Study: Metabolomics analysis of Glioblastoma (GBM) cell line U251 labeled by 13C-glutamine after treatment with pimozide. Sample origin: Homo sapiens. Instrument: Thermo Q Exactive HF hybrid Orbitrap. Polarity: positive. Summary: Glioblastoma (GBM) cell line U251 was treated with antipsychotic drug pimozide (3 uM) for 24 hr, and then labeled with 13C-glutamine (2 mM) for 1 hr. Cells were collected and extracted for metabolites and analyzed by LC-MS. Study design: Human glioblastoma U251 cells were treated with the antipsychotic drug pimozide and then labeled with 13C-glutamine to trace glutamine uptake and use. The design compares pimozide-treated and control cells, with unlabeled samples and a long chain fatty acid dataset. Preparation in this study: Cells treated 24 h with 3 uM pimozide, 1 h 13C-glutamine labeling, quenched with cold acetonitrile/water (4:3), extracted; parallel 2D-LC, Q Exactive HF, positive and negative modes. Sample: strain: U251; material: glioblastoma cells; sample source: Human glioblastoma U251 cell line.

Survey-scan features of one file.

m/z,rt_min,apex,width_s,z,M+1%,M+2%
364.891,22.12,3.1e5,1,-,-,-
72.383,22.12,3.0e5,1,-,-,-
332.865,22.12,3.0e5,1,-,-,-
352.871,22.12,3.0e5,1,-,-,-
386.837,22.12,2.9e5,1,-,-,-
346.880,22.12,2.8e5,1,-,-,-
416.864,22.12,2.5e5,1,-,-,-
107.517,22.12,2.5e5,1,-,-,-
334.860,22.12,2.2e5,1,-,-,-
74.937,22.12,1.4e5,1,-,-,-
109.019,22.12,1.2e6,1,-,-,-
121.023,22.12,1.0e6,1,-,-,-
142.991,22.12,9.3e5,1,-,-,-
140.975,22.12,9.1e5,1,-,-,-
209.013,22.12,8.7e5,1,-,-,-
188.978,22.12,8.2e5,1,-,-,-
126.967,22.12,8.2e5,1,-,-,-
319.920,22.12,7.9e5,1,-,-,-
114.956,22.12,7.1e5,1,-,-,-
185.997,22.12,6.7e5,1,-,-,-
325.910,22.12,6.5e5,1,-,-,-
348.926,22.12,6.4e5,1,-,-,-
174.957,22.12,6.4e5,4,-,-,-
291.888,22.12,6.0e5,1,-,-,-
111.519,22.12,5.4e5,1,-,-,-
360.946,22.12,5.2e5,1,-,-,-
337.930,22.12,5.0e5,1,-,-,-
204.993,22.12,5.0e5,1,-,-,-
82.537,22.12,4.5e5,1,-,-,-
127.967,22.12,4.1e5,1,-,-,-
339.926,22.12,3.9e5,1,-,-,-
90.526,22.12,3.9e5,1,-,-,-
110.016,22.12,3.8e5,1,-,-,-
179.978,22.12,3.7e5,2,-,-,-
79.018,22.12,3.3e5,1,-,-,-
102.954,22.12,3.2e5,1,-,-,-
185.982,22.12,2.9e5,1,-,-,-
84.945,22.12,2.7e5,0,-,-,-
88.023,22.12,2.6e5,1,-,-,-
348.876,22.12,2.6e5,1,-,-,-
89.507,22.12,2.4e5,1,-,-,-
366.887,22.12,1.9e5,1,-,-,-
327.906,22.12,1.4e5,1,-,-,-
343.922,22.12,1.3e5,1,-,-,-
305.904,22.13,1.1e6,1,-,-,-
181.988,22.13,9.6e5,1,-,-,-
307.899,22.13,9.6e5,1,-,-,-
346.931,22.13,9.3e5,1,-,-,-
143.981,22.13,9.2e5,1,-,-,-
323.914,22.13,8.7e5,1,-,-,-
125.972,22.13,8.5e5,1,-,-,-
321.915,22.13,7.6e5,1,-,-,-
332.915,22.13,7.2e5,1,-,-,-
196.004,22.13,7.2e5,1,-,-,-
309.898,22.13,6.7e5,1,-,-,-
293.884,22.13,5.0e5,1,-,-,-
163.965,22.13,4.6e5,1,-,-,-
311.895,22.13,4.2e5,1,-,-,-
125.986,22.13,3.6e5,1,-,-,-
117.522,22.13,3.5e5,1,-,-,-
239.149,22.13,3.1e5,151,-,-,-
226.012,22.13,2.6e5,1,-,-,-
96.972,22.13,2.5e5,1,-,-,-
120.527,22.13,2.5e5,1,-,-,-
153.993,22.13,2.4e5,1,-,-,-
350.922,22.13,2.3e5,1,-,-,-
295.880,22.13,2.3e5,1,-,-,-
232.728,22.13,2.2e5,1,-,-,-
172.107,22.13,2.1e5,1,-,-,-
303.904,22.13,2.1e5,1,-,-,-
115.525,22.13,1.6e5,1,-,-,-
140.961,22.13,1.2e6,1,-,-,-
84.081,22.13,1.2e6,4,-,-,-
112.966,22.13,1.2e6,1,-,-,-
156.990,22.13,1.1e6,1,-,-,-
200.972,22.13,5.0e5,6,1,22,-
334.910,22.13,4.5e5,1,-,-,-
182.961,22.13,4.5e5,3,-,-,-
176.953,22.13,4.2e5,5,-,-,-
97.514,22.13,3.9e5,4,-,-,-
92.037,22.13,3.8e5,2,-,-,-
133.930,22.13,3.8e5,5,-,-,-
146.019,22.13,3.2e5,1,-,-,-
87.004,22.13,3.1e5,1,-,-,-
315.928,22.13,3.0e5,1,-,-,-
169.984,22.13,2.4e5,1,-,-,-
147.952,22.13,1.9e5,1,-,-,-
441.296,22.13,1.8e5,1,-,-,-
154.990,22.13,5.6e5,1,-,-,-
172.018,22.13,2.8e5,8,-,-,-
86.505,22.13,2.4e5,1,-,-,-
160.972,22.13,2.1e5,1,-,-,-
163.990,22.13,2.1e5,3,-,-,-
164.029,22.13,1.9e5,2,-,-,-
147.031,22.13,1.8e5,1,-,-,-
317.921,22.13,1.5e5,2,-,-,-
168.123,22.13,1.4e5,12,-,-,-
195.993,22.14,5.5e5,5,-,-,-
154.967,22.14,4.7e5,4,-,-,-
89.071,22.14,2.3e5,1,-,-,-
